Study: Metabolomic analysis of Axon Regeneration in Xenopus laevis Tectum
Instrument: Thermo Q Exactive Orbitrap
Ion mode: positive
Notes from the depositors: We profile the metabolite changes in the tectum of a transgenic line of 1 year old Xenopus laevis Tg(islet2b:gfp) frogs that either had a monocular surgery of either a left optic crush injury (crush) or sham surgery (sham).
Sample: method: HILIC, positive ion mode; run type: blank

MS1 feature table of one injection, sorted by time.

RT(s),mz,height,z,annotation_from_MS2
189,81.045,1.1e7,-,
190,284.330,6.5e7,1,
190,100.112,1.2e7,-,
190,95.060,8.9e6,-,
190,279.092,7.5e6,1,
190,256.298,5.7e6,1,
190,332.329,4.8e6,1,
190,304.298,4.5e6,1,C21H38N [M]+
190,298.309,4.2e6,1,
190,352.180,3.3e6,1,
190,300.325,2.7e6,1,
190,324.149,2.5e6,1,
190,318.291,1.8e6,1,
190,102.055,1.6e6,-,
190,360.360,1.0e6,-,C25H46N+
190,228.267,9.2e5,1,
190,240.179,8.7e5,1,
190,118.122,8.5e5,-,
190,258.278,8.2e5,1,
190,313.320,7.6e5,1,
190,344.226,7.1e5,-,C14H30O8 [M+NH4]+
190,300.200,6.9e5,-,
190,233.200,6.7e5,-,
190,182.190,6.7e5,1,
190,314.304,6.3e5,1,
190,378.196,5.9e5,1,
190,193.133,5.9e5,-,
190,388.252,5.5e5,1,C16H38NO9+
190,251.184,4.9e5,-,
191,82.053,5.3e6,1,
192,95.060,1.3e7,-,
193,74.097,1.7e7,-,
193,123.079,5.0e6,-,
194,83.061,6.9e7,1,
194,74.097,3.3e7,-,
194,81.045,1.2e7,-,
194,86.097,2.7e6,-,
194,69.045,1.5e6,1,
194,113.107,9.6e5,-,
197,74.097,1.7e7,-,
197,83.061,6.5e7,1,
198,155.117,6.2e5,-,
198,222.169,6.0e5,1,
198,84.058,5.7e5,1,
200,74.097,1.4e7,-,
200,81.045,1.1e7,1,
200,97.040,2.6e6,-,
200,299.304,7.7e5,1,
200,285.289,7.4e5,1,C17H37N2O+
200,250.200,6.6e5,1,
201,100.112,1.8e7,-,
203,100.112,1.2e7,-,
203,95.060,1.1e7,-,
203,123.079,5.2e6,-,
205,86.097,3.2e6,1,
205,102.091,2.8e6,-,
205,271.273,7.4e5,-,
206,100.112,2.6e7,-,
206,74.097,1.7e7,-,
206,95.060,1.1e7,-,
206,118.122,6.5e5,-,
208,95.061,1.0e7,-,
210,83.061,6.5e7,-,
210,138.066,1.3e6,-,
211,74.097,3.1e7,-,
211,81.045,1.1e7,-,
211,86.097,2.4e6,1,
212,84.058,5.0e5,-,
213,74.097,2.9e7,-,
213,95.060,1.1e7,-,
213,104.107,7.7e6,1,
213,88.112,7.4e5,-,
214,329.315,6.3e6,1,
214,256.299,2.5e6,1,
214,125.107,2.3e6,-,
214,332.329,2.0e6,1,
214,298.309,2.0e6,1,
214,304.298,1.9e6,1,C21H38N [M]+
214,352.181,1.8e6,1,
214,141.138,1.7e6,1,
214,130.159,1.3e6,-,
214,139.122,1.0e6,-,
214,146.117,9.6e5,1,
214,155.117,7.3e5,1,C8H15N2O+
214,378.196,6.7e5,1,
214,195.148,6.4e5,1,
214,143.117,5.6e5,1,
215,83.061,5.7e7,-,
215,100.112,1.9e7,1,
215,118.122,2.1e6,-,
216,95.060,1.0e7,-,
217,74.097,1.2e7,-,
218,83.061,5.9e7,-,
218,100.112,2.0e7,-,
218,95.060,1.1e7,-,
219,74.097,2.5e7,1,
219,301.283,1.1e7,1,
219,86.097,3.4e6,1,
219,118.122,2.7e6,-,
219,69.045,1.1e6,-,
219,88.112,6.7e5,-,
219,155.117,6.5e5,-,C8H15N2O+
219,146.117,6.0e5,-,
221,100.112,2.2e7,-,
221,158.153,1.1e6,-,
222,83.061,5.6e7,1,
224,83.061,5.2e7,-,
224,100.112,1.0e7,-,
224,97.040,3.1e6,-,
225,81.045,1.0e7,-,
227,118.122,1.2e7,-,
227,123.079,5.0e6,-,
227,113.107,4.8e6,-,
227,102.091,3.6e6,-,
227,83.061,6.7e7,-,
227,95.061,1.1e7,1,
228,111.092,2.3e6,-,
229,118.122,1.2e7,-,
230,83.061,5.8e7,-,
230,113.107,4.7e6,-,
230,102.091,4.2e6,-,
231,81.045,1.1e7,-,
231,95.060,1.1e7,-,
232,74.097,2.0e7,-,
232,82.053,5.4e6,1,
232,153.090,8.5e5,-,
233,83.061,6.0e7,-,
233,81.045,1.2e7,-,
233,113.107,1.1e7,-,
233,129.102,1.2e6,-,
234,97.040,3.1e6,-,
234,138.066,1.5e6,1,
234,91.113,8.7e5,-,
234,95.024,6.1e5,1,
234,94.065,5.4e5,1,
235,74.097,1.2e7,-,
235,82.053,4.8e6,1,
235,72.081,6.8e5,-,
235,80.050,5.6e5,-,
236,83.061,6.0e7,1,
237,81.045,1.2e7,-,
237,100.112,1.0e7,-,
238,83.061,6.5e7,1,
238,118.122,2.5e7,1,
238,74.097,2.3e7,-,
238,113.107,1.4e7,-,
238,95.061,1.1e7,-,
238,123.079,4.8e6,-,
238,111.092,4.0e6,1,
238,97.076,2.0e6,1,
240,81.045,1.1e7,-,
240,82.053,4.8e6,1,
241,83.061,5.4e7,1,
241,97.040,3.0e6,-,
242,118.122,1.9e7,-,
242,74.097,1.6e7,-,
242,81.045,1.1e7,-,
242,111.092,3.3e6,-,
242,153.090,3.0e6,-,
242,337.145,1.9e6,1,
242,155.087,1.0e6,-,
242,114.111,9.3e5,-,
242,117.113,6.8e5,-,C4H13N4+
243,83.061,5.8e7,-,
243,210.133,1.3e7,-,
243,102.091,2.9e6,-,
243,88.076,2.6e6,-,
246,97.040,2.1e6,-,
247,81.045,1.1e7,1,
247,82.053,4.6e6,1,
247,88.076,3.1e6,-,
247,113.107,1.0e7,-,
248,83.061,5.8e7,-,
248,74.097,1.7e7,-,
248,81.045,1.1e7,1,
248,82.053,4.6e6,1,
248,153.090,2.9e6,1,
248,254.159,6.0e5,-,C10H24NO6+
250,100.112,5.1e6,-,
251,74.097,2.4e7,-,
251,210.133,2.2e7,1,
251,88.076,4.2e6,-,
251,104.107,3.7e6,1,
251,111.092,2.5e6,-,
251,131.081,5.8e5,-,
252,113.107,1.2e7,-,
253,82.053,4.5e6,1,
253,100.112,4.0e6,-,
254,81.045,1.1e7,-,
254,95.061,1.1e7,-,
255,118.122,1.5e7,-,
255,83.061,1.6e6,-,
255,278.066,5.6e5,2,
256,153.090,2.2e6,-,
258,83.061,6.0e7,1,
258,74.097,2.5e7,-,
258,196.003,9.7e5,-,
260,95.061,9.7e6,-,
261,83.061,5.4e7,1,
262,83.061,5.6e7,1,
